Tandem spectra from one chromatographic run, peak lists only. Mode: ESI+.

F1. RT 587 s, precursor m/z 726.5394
252.232(0.166), 259.238(0.119), 276.268(0.277), 294.278(0.043), 366.299(0.148), 482.475(0.081), 510.466(0.272), 516.471(0.052), 528.476(0.571), 530.492(0.119), 546.487(1.000), 708.541(0.917), 709.545(0.082)

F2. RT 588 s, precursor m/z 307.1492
175.039(0.182), 187.037(0.050), 201.053(0.042), 271.132(0.242), 289.143(1.000), 290.144(0.042)

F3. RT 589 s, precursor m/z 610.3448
123.119(0.013), 163.070(0.099), 325.125(0.029), 358.145(0.044), 399.215(0.059), 448.299(0.101), 592.342(0.011), 606.709(0.019), 608.099(0.012), 610.354(1.000)

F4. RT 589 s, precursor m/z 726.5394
95.084(0.043), 111.116(0.115), 246.079(0.056), 252.233(0.183), 259.242(0.157), 261.256(0.041), 276.271(0.283), 290.244(0.046), 294.279(0.057), 308.257(0.078), 366.299(0.329), 482.465(0.125), 498.466(0.078), 510.468(0.204), 511.470(0.105), 516.477(0.081), 528.477(0.563), 530.489(0.064), 546.487(1.000), 547.483(0.067), 663.371(0.045), 708.544(0.866), 709.547(0.102)

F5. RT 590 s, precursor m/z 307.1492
175.039(0.182), 187.039(0.072), 271.129(0.146), 289.143(1.000)

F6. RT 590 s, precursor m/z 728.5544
44.048(0.058), 56.049(0.047), 165.163(0.041), 259.240(0.139), 272.256(0.051), 276.269(0.280), 277.251(0.074), 282.245(0.057), 295.278(0.042), 310.273(0.101), 368.313(0.130), 518.492(0.074), 530.494(0.593), 548.503(0.740), 710.559(1.000), 711.560(0.050)

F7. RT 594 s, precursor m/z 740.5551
56.049(0.052), 82.062(0.053), 189.164(0.043), 207.211(0.045), 259.241(0.158), 266.247(0.220), 276.267(0.358), 277.278(0.040), 284.253(0.048), 322.273(0.154), 362.308(0.094), 380.318(0.114), 524.484(0.248), 525.478(0.052), 542.424(0.050), 542.493(0.806), 543.493(0.041), 544.509(0.125), 560.501(0.929), 561.511(0.075), 596.232(0.194), 722.555(1.000), 723.560(0.089)

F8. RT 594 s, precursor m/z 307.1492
69.070(0.043), 165.053(0.046), 175.039(0.183), 187.038(0.083), 271.132(0.125), 289.143(1.000)

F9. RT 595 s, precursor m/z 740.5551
56.049(0.055), 57.069(0.048), 91.056(0.068), 96.083(0.063), 259.239(0.161), 266.248(0.110), 276.269(0.218), 277.255(0.054), 277.271(0.114), 308.298(0.040), 322.272(0.063), 332.293(0.102), 362.301(0.108), 372.210(0.080), 380.315(0.213), 524.481(0.229), 530.496(0.101), 542.491(0.455), 543.497(0.141), 544.513(0.065), 560.503(1.000), 561.505(0.048), 722.553(0.616), 723.545(0.113)

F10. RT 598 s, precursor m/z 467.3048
150.060(0.046), 166.058(0.079), 186.224(0.292), 267.164(0.020), 409.752(0.044), 425.296(0.023), 449.310(0.139), 467.311(1.000)

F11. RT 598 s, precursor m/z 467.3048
88.075(0.117), 138.066(0.123), 186.222(1.000), 342.208(0.242), 347.110(0.067), 421.207(0.137)

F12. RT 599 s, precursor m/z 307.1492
175.039(0.204), 187.037(0.066), 189.056(0.041), 201.055(0.077), 261.143(0.045), 271.132(0.222), 289.142(1.000)

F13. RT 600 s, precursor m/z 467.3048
149.059(0.078), 150.064(0.037), 186.219(0.213), 252.958(0.028), 311.231(0.020), 437.301(0.058), 449.303(0.101), 467.310(1.000)

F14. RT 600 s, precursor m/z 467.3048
69.071(0.141), 123.042(0.178), 145.100(0.173), 186.222(1.000), 267.147(0.064), 364.311(0.059), 369.229(0.188), 445.217(0.082)

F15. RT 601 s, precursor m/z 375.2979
95.087(0.370), 118.056(0.448), 123.116(0.213), 207.121(0.508), 213.168(0.493), 249.163(0.828), 250.168(1.000), 251.180(0.961), 267.210(0.786)

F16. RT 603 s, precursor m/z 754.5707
259.241(0.087), 276.269(0.119), 280.264(0.112), 376.318(0.067), 394.332(0.062), 510.502(0.049), 538.497(0.187), 556.506(0.528), 558.520(0.058), 574.518(0.712), 575.522(0.061), 736.571(1.000), 737.573(0.067)

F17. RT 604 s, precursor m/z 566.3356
95.033(0.128), 140.030(0.514), 248.086(0.088), 249.097(1.000), 250.101(0.115), 265.086(0.064), 405.312(0.085), 419.279(0.085), 435.073(0.040), 449.302(0.177), 522.355(0.755), 523.359(0.086), 548.324(0.043), 566.344(0.833)

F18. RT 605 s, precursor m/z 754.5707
259.241(0.074), 276.268(0.148), 277.251(0.046), 280.262(0.217), 294.273(0.043), 338.269(0.047), 376.320(0.095), 394.327(0.086), 395.336(0.048), 456.331(0.064), 538.496(0.302), 544.507(0.043), 556.506(0.360), 558.525(0.046), 574.518(0.849), 575.521(0.045), 736.570(1.000), 737.575(0.109)

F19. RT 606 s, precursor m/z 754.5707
556.503(0.076), 574.519(0.481), 575.523(0.135), 592.524(0.078), 736.573(1.000), 736.798(0.049), 737.576(0.104), 754.578(0.098)

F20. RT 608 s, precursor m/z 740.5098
88.073(0.035), 599.503(0.629), 600.493(0.028), 740.521(1.000)

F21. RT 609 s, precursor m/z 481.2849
83.049(0.061), 120.081(0.074), 149.054(0.054), 167.068(0.046), 247.165(0.056), 355.224(1.000), 356.222(0.042), 419.287(0.042), 421.236(0.102), 435.246(0.040), 437.255(0.060), 481.289(0.321)

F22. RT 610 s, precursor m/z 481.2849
43.018(0.045), 69.069(0.161), 149.131(0.044), 157.097(0.093), 217.051(0.058), 271.127(0.040), 283.128(0.055), 325.213(0.046), 355.223(1.000), 419.286(0.056), 447.286(0.040), 481.291(0.279)

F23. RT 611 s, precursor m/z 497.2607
57.068(0.009), 183.063(0.006), 186.218(0.014), 251.131(0.008), 297.222(0.016), 325.213(0.017), 337.144(0.012), 343.222(0.027), 361.224(0.010), 371.197(0.042), 371.216(0.113), 377.318(0.023), 394.222(0.012), 416.305(0.006), 456.201(0.015), 469.298(0.008), 497.267(1.000)

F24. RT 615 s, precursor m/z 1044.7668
355.224(0.340), 481.293(1.000), 482.293(0.050), 586.480(0.110)

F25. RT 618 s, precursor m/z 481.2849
149.058(0.116), 172.084(0.166), 228.147(0.047), 296.298(0.119), 355.224(1.000), 355.440(0.050)

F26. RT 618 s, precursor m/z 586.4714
222.110(0.135), 568.473(0.032), 586.477(1.000)

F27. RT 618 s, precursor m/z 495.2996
151.147(0.043), 207.061(0.367), 214.058(0.372), 297.102(0.263), 339.227(0.215), 369.240(1.000)

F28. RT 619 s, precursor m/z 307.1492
81.069(0.043), 163.036(0.065), 175.038(0.222), 187.038(0.067), 189.055(0.102), 271.132(0.132), 289.143(1.000), 290.145(0.061)

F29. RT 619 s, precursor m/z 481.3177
83.085(0.117), 166.062(0.071), 177.090(0.104), 325.213(0.193), 325.824(0.084), 338.262(0.121), 353.209(0.103), 355.223(1.000), 437.333(0.142), 453.297(0.053)

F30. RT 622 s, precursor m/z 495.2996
97.103(0.142), 339.229(0.275), 355.265(0.056), 369.238(1.000), 370.246(0.102), 467.319(0.145)

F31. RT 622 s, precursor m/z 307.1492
175.040(0.087), 187.037(0.091), 201.053(0.102), 271.133(0.144), 289.143(1.000)

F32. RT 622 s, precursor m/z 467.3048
88.076(0.481), 165.053(0.959), 186.219(1.000), 233.144(0.547), 449.305(0.093), 450.306(0.292)

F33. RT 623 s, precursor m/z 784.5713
184.072(0.969), 766.625(0.047), 784.581(1.000)

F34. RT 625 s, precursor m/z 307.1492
57.068(0.042), 175.038(0.234), 189.050(0.065), 191.035(0.076), 271.130(0.172), 289.143(1.000), 290.144(0.044), 307.153(0.051)

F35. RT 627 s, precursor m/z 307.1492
175.037(0.146), 187.037(0.063), 189.056(0.053), 271.133(0.135), 289.143(1.000)

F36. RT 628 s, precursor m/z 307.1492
175.037(0.205), 187.038(0.122), 189.055(0.065), 271.131(0.131), 289.143(1.000)

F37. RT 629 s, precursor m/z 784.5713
184.072(1.000), 185.075(0.106), 590.384(0.063)

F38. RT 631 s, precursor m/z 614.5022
166.049(0.080), 186.223(0.093), 187.224(0.216), 513.355(0.117), 614.511(1.000)

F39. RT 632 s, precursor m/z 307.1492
175.038(0.191), 189.052(0.066), 201.053(0.062), 271.133(0.244), 289.143(1.000)

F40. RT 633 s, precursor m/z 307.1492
175.038(0.125), 187.039(0.106), 189.059(0.051), 271.133(0.098), 289.143(1.000)

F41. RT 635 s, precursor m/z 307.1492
97.024(0.045), 151.035(0.059), 175.038(0.130), 187.036(0.106), 201.053(0.062), 271.133(0.404), 289.141(1.000), 290.148(0.112)

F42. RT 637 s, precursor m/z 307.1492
67.052(0.063), 175.038(0.160), 187.037(0.151), 189.052(0.083), 201.053(0.072), 217.087(0.071), 271.133(0.172), 289.143(1.000), 290.144(0.045), 307.153(0.056)

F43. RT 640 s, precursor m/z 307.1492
83.014(0.082), 175.038(0.114), 189.055(0.059), 215.070(0.117), 261.148(0.044), 271.131(0.065), 289.143(1.000), 290.140(0.074)

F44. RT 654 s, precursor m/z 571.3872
65.037(0.180), 93.071(0.091), 119.083(0.235), 139.046(0.075), 195.138(0.337), 235.130(1.000), 249.220(0.224), 269.175(0.234), 291.157(0.657), 337.274(0.281), 471.347(0.122)

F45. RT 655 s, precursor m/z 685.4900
56.049(0.137), 97.099(0.108), 125.094(0.049), 171.079(0.161), 181.086(0.051), 186.219(0.056), 195.099(0.083), 235.129(0.258), 249.145(0.162), 303.296(0.158), 305.169(0.104), 337.273(0.221), 349.198(0.051), 349.233(0.586), 350.227(0.081), 359.257(0.274), 405.218(0.155), 405.260(0.296), 476.307(0.110), 531.365(0.518), 545.376(0.548), 571.393(0.580), 573.377(0.042), 585.409(0.454), 586.410(0.068), 639.493(0.140), 655.489(0.047), 685.498(1.000)

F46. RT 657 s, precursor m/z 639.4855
79.053(1.000), 109.103(0.187), 263.229(0.447), 337.265(0.608), 359.256(0.207), 639.493(0.455)

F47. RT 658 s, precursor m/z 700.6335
60.043(0.047), 125.131(0.043), 282.274(0.145), 442.391(0.093), 664.615(0.122), 682.632(1.000), 683.636(0.074), 700.642(0.668)

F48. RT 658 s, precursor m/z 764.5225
60.044(0.358), 101.070(0.364), 102.091(1.000)

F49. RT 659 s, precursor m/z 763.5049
60.044(0.068), 101.070(1.000), 102.091(0.181)

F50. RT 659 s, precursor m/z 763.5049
59.059(0.053), 60.043(0.125), 101.070(1.000), 102.091(0.141)

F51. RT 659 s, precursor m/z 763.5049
59.060(0.235), 60.044(0.362), 101.070(1.000), 102.091(0.060)

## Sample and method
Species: Penicillium atrosanguineum
Mass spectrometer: 6545 Q-TOF LC/MS
Preparation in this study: Fungal culture extracts analysed by LC-MS on an Agilent 6545 Q-TOF.
Study: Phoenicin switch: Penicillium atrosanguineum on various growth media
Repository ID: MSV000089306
